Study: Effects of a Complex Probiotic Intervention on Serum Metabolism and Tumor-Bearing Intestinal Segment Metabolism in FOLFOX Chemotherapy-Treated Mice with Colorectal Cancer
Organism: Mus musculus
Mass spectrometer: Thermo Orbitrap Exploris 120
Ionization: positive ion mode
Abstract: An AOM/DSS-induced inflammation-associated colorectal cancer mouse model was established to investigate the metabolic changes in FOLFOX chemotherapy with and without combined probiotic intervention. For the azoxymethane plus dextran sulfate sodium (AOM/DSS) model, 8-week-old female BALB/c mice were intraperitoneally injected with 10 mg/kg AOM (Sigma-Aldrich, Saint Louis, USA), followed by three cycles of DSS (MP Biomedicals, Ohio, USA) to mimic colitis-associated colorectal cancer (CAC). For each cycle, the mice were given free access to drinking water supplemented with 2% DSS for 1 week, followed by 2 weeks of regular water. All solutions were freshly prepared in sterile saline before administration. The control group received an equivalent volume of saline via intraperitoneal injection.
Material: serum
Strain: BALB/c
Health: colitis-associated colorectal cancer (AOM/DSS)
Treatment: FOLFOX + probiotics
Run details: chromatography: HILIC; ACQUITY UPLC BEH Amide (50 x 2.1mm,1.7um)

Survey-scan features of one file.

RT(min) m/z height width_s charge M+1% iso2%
2.72 205.061 8.2e4 4 - - -
2.72 182.032 7.8e4 14 - - -
2.72 158.154 6.7e4 19 - - -
2.72 159.113 6.4e4 12 - - -
2.72 76.076 5.8e4 3 - - -
2.72 104.992 5.1e4 7 - - -
2.72 193.097 4.6e4 7 - - -
2.74 87.100 1.3e6 4 - - -
2.74 230.070 4.9e5 4 - - -
2.74 117.048 3.9e5 10 - - -
2.74 199.999 3.7e5 22 - - -
2.74 260.074 3.1e5 6 - - -
2.74 223.084 2.9e5 5 - - -
2.74 214.092 2.8e5 5 - - -
2.74 86.099 2.6e5 3 - - -
2.74 342.170 2.2e5 3 - - -
2.74 158.973 2.2e5 37 - - -
2.74 276.048 2.1e5 5 - - -
2.74 304.044 2.1e5 6 - - -
2.74 260.053 1.7e5 4 - - -
2.74 301.143 1.7e5 3 - - -
2.74 86.100 1.6e5 4 - - -
2.74 166.051 1.4e5 22 - - -
2.74 223.107 1.2e5 3 - - -
2.74 252.102 1.0e5 9 - - -
2.74 236.074 8.7e4 7 - - -
2.74 319.116 8.4e4 3 - - -
2.74 252.052 8.4e4 5 - - -
2.74 288.071 8.3e4 9 - - -
2.74 80.049 6.6e4 5 - - -
2.74 229.086 6.4e4 4 - - -
2.74 176.066 5.9e4 3 - - -
2.74 154.977 5.1e4 20 - - -
2.74 74.071 5.0e4 6 - - -
2.74 176.070 4.9e4 6 - - -
2.75 140.002 2.3e6 20 - - -
2.75 130.086 1.4e6 6 1 6 17
2.75 394.114 3.4e5 4 - - -
2.75 124.024 3.1e5 22 - - -
2.75 237.098 2.6e5 8 - - -
2.75 186.112 2.6e5 4 - - -
2.75 172.097 1.4e5 6 - - -
2.75 152.071 1.3e5 17 - - -
2.75 353.088 9.6e4 3 - - -
2.75 271.097 9.3e4 10 - - -
2.75 143.081 7.4e4 9 - - -
2.75 288.253 6.6e4 6 - - -
2.75 70.029 6.6e4 5 - - -
2.75 308.048 6.0e4 9 - - -
2.75 226.180 4.9e4 4 - - -
2.76 179.005 2.0e6 3 - - -
2.76 150.112 1.2e6 3 - - -
2.76 181.028 1.0e6 22 - - -
2.76 108.056 8.5e5 13 1 6 -
2.76 427.024 2.4e5 3 - - -
2.76 411.050 2.4e5 4 - - -
2.76 323.000 1.9e5 8 - - -
2.76 184.046 1.7e5 11 - - -
2.76 81.045 1.5e5 18 - - -
2.76 287.093 1.2e5 7 - - -
2.76 243.984 1.2e5 3 - - -
2.76 170.129 8.6e4 11 - - -
2.76 393.240 8.3e4 10 - - -
2.76 293.063 7.9e4 3 - - -
2.76 274.164 7.6e4 5 - - -
2.76 121.065 5.3e4 7 - - -
2.76 294.173 4.3e4 6 - - -
2.77 276.181 2.0e6 3 1 13 -
2.77 165.051 1.2e6 22 - - -
2.77 158.013 6.5e5 22 - - -
2.77 142.035 4.5e5 23 - - -
2.77 110.071 3.1e5 17 - - -
2.77 125.071 2.8e5 18 - - -
2.77 231.134 2.7e5 3 - - -
2.77 200.997 2.7e5 22 - - -
2.77 86.060 2.4e5 4 - - -
2.77 84.081 2.4e5 20 - - -
2.77 533.152 2.2e5 5 - - -
2.77 157.975 1.7e5 21 - - -
2.77 176.983 1.1e5 23 - - -
2.77 184.058 1.0e5 3 - - -
2.77 113.071 7.6e4 11 - - -
2.77 144.033 7.3e4 11 - - -
2.77 315.108 6.1e4 9 - - -
2.77 82.053 5.4e4 10 - - -
2.77 166.061 4.4e4 6 - - -
2.77 200.005 4.3e4 11 - - -
2.78 230.139 2.7e6 4 1 11 -
2.78 173.071 1.3e6 5 1 12 -
2.78 233.063 9.2e5 7 1 7 -
2.78 190.098 8.7e5 5 1 9 -
2.78 89.071 5.8e5 13 - - -
2.78 307.044 5.1e5 11 - - -
2.78 365.047 4.1e5 6 1 15 -
2.78 191.082 3.6e5 8 - - -
2.78 253.116 3.5e5 3 - - -
2.78 349.073 3.4e5 7 1 21 -
2.78 274.274 2.9e5 20 - - -
2.78 517.174 2.5e5 4 1 27 -
2.78 112.062 2.4e5 15 - - -
